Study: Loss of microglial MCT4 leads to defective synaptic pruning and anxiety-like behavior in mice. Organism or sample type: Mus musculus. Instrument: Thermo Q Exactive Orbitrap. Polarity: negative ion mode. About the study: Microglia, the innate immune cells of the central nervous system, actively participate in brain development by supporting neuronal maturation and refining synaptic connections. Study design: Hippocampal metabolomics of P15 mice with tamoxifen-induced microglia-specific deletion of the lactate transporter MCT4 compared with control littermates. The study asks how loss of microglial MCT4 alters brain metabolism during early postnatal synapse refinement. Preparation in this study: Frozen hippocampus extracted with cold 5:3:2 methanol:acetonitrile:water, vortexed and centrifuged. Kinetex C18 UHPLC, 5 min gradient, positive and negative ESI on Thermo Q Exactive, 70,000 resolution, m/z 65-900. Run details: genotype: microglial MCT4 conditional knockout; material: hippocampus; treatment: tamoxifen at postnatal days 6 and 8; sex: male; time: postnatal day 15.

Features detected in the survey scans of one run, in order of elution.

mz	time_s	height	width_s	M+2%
167.035	200	2.0e4	11	-
169.014	200	1.4e4	4	-
166.015	200	1.3e4	15	-
155.022	200	1.1e4	27	-
236.069	200	7.9e3	11	-
239.068	200	7.6e3	2	-
156.019	200	7.5e3	5	-
224.068	200	7.4e3	5	-
188.020	200	7.0e3	7	-
239.104	201	1.9e4	33	-
133.027	201	9.5e3	5	-
174.066	201	9.0e3	13	-
131.060	201	8.6e3	6	-
100.014	201	6.6e3	3	-
123.006	201	6.0e3	4	-
375.313	201	5.8e3	5	-
185.082	202	2.4e4	37	-
188.093	202	2.4e4	33	-
237.089	202	2.3e4	31	-
134.058	202	2.2e4	15	-
158.071	202	1.5e4	21	-
238.084	202	1.2e4	24	-
254.116	202	9.9e3	28	-
278.116	202	9.9e3	10	-
170.071	202	6.6e3	8	-
149.993	202	7.5e3	8	-
102.955	202	6.4e3	6	-
110.974	203	5.8e3	8	-
80.915	203	1.0e4	36	-
306.200	203	8.2e3	7	-
404.328	203	6.4e3	9	-
167.020	203	6.1e3	5	-
121.028	204	6.2e4	6	-
152.001	204	1.1e4	39	-
240.076	204	9.3e3	22	-
443.242	204	8.7e4	9	30
701.593	204	8.4e4	10	-
587.338	204	6.5e4	8	41
297.152	204	5.1e4	15	-
180.033	204	4.7e4	33	-
593.372	204	3.6e4	9	-
135.970	204	3.0e4	37	-
168.988	204	2.9e4	44	-
617.481	204	2.1e4	10	-
569.328	204	2.0e4	22	-
236.096	204	1.8e4	7	-
653.458	204	1.8e4	22	-
105.959	204	1.5e4	45	-
172.957	204	1.3e4	7	-
255.087	204	1.1e4	32	-
530.301	204	1.1e4	4	-
641.570	204	1.1e4	6	-
794.546	204	1.1e4	9	-
241.217	204	9.5e3	9	-
757.524	204	9.4e3	3	-
369.268	204	9.4e3	3	-
597.367	204	9.4e3	10	-
229.107	204	9.3e3	11	-
97.064	204	9.0e3	7	-
213.015	204	8.8e3	35	-
790.560	204	8.3e3	6	-
647.305	204	8.2e3	4	-
207.011	204	8.1e3	11	-
137.890	204	7.8e3	7	-
375.273	204	7.7e3	4	-
155.978	204	7.4e3	8	-
176.045	204	6.6e3	10	-
136.990	204	6.4e3	6	-
125.899	205	1.6e4	8	-
571.325	205	7.7e3	8	-
279.232	205	7.7e3	9	-
313.164	205	7.0e3	5	-
237.098	205	6.9e3	4	-
251.068	205	5.4e3	7	-
221.058	206	1.2e4	5	-
171.041	206	1.0e4	35	-
224.068	206	6.8e3	3	-
154.027	206	1.3e4	24	-
223.037	206	6.7e3	10	-
222.053	206	5.9e3	3	-
105.019	207	7.7e3	9	-
113.034	207	6.4e3	12	-
121.028	208	4.7e4	3	-
96.921	208	7.7e3	10	-
654.461	208	7.3e3	5	-
85.028	208	7.0e3	7	-
210.041	208	9.4e3	21	-
222.120	208	5.1e3	4	-
115.013	209	2.1e4	17	-
202.036	209	1.2e4	35	-
93.044	209	1.2e4	45	-
77.013	209	9.1e3	11	-
237.053	209	9.1e3	17	-
201.052	209	8.5e3	7	-
149.993	209	8.1e3	5	-
94.011	209	8.1e3	5	-
216.052	209	7.1e3	7	-
106.027	209	5.7e3	4	-
379.252	209	8.0e4	2	-
329.269	209	4.9e4	2	-
319.240	209	4.4e4	2	-
169.051	209	3.9e4	29	-
223.073	209	2.0e4	31	-
321.238	209	1.3e4	2	-
218.104	209	9.1e3	6	-
189.088	209	8.4e3	15	-
173.065	209	8.4e3	33	-
255.099	209	8.1e3	19	-
123.066	209	7.0e3	7	-
230.104	209	6.7e3	6	-
224.057	209	6.4e3	6	-
445.371	210	3.8e4	2	-
757.656	210	1.5e4	2	-
523.348	210	9.9e3	2	-
140.009	210	7.1e3	9	-
199.036	210	1.3e4	25	-
160.038	210	1.1e4	42	-
197.046	210	1.0e4	16	-
92.013	210	7.5e3	10	-
135.066	211	3.7e4	33	-
225.052	211	1.4e4	20	-
149.082	211	1.1e4	37	-
139.025	211	8.8e3	7	-
110.043	211	8.4e3	10	-
213.077	211	7.3e3	30	-
144.038	211	7.0e3	4	-
109.014	211	6.7e3	10	-
125.017	211	6.1e3	4	-
124.998	211	6.0e3	7	-
97.039	212	4.0e4	18	-
240.100	212	1.5e4	31	-
123.055	212	4.8e4	37	-
108.055	212	3.3e4	17	-
211.073	212	3.0e4	34	-
119.060	212	2.0e4	25	-
134.054	212	1.9e4	31	-
164.045	212	1.8e4	36	-
176.093	212	1.3e4	6	-
195.067	212	9.5e3	20	-
392.283	212	8.7e3	3	-
792.529	212	8.5e3	6	-
700.527	212	7.8e3	5	-
155.978	212	6.9e3	8	-
94.028	212	6.8e3	8	-
375.268	212	6.6e3	8	-
131.060	212	6.3e3	8	-
127.014	212	6.2e3	7	-
742.539	212	5.9e3	5	-
159.030	213	8.6e4	19	-
145.014	213	7.9e4	26	-
155.035	213	7.4e4	11	-
170.046	213	7.0e4	29	-
103.016	213	5.8e4	11	-
173.045	213	5.6e4	49	-
144.019	213	5.6e4	10	-
102.008	213	5.6e4	11	-
119.024	213	5.5e4	36	-
123.030	213	4.6e4	19	-
182.046	213	4.4e4	10	-
142.040	213	4.3e4	36	-
130.027	213	4.0e4	7	-
186.041	213	3.7e4	19	-
163.025	213	3.6e4	36	-
109.003	213	3.4e4	10	-
133.998	213	3.2e4	9	-
158.035	213	3.1e4	11	-
172.025	213	3.1e4	7	-
198.041	213	2.7e4	7	-
200.057	213	2.4e4	29	-
160.050	213	2.3e4	34	-
148.014	213	2.3e4	19	-
184.025	213	2.3e4	11	-
197.057	213	2.2e4	31	-
131.011	213	2.0e4	21	-
183.030	213	2.0e4	16	-
98.011	213	1.9e4	36	-
158.009	213	1.8e4	12	-
213.052	213	1.7e4	15	-
151.025	213	1.7e4	29	-
148.025	213	1.6e4	21	-
190.036	213	1.5e4	22	-
195.041	213	1.4e4	21	-
132.006	213	1.4e4	16	-
128.024	213	1.4e4	31	-
212.057	213	1.4e4	27	-
194.046	213	1.4e4	18	-
208.062	213	1.2e4	15	-
207.042	213	1.2e4	16	-
109.998	213	1.1e4	11	-
187.025	213	9.9e3	17	-
211.037	213	9.4e3	9	-
133.027	213	8.8e3	15	-
158.022	213	7.6e3	16	-
239.068	213	7.2e3	8	-
142.015	213	4.0e4	10	-
168.030	213	3.1e4	7	-
171.030	213	3.1e4	7	-
169.038	213	1.4e4	15	-
148.033	213	1.2e4	28	-
227.068	213	1.1e4	25	-
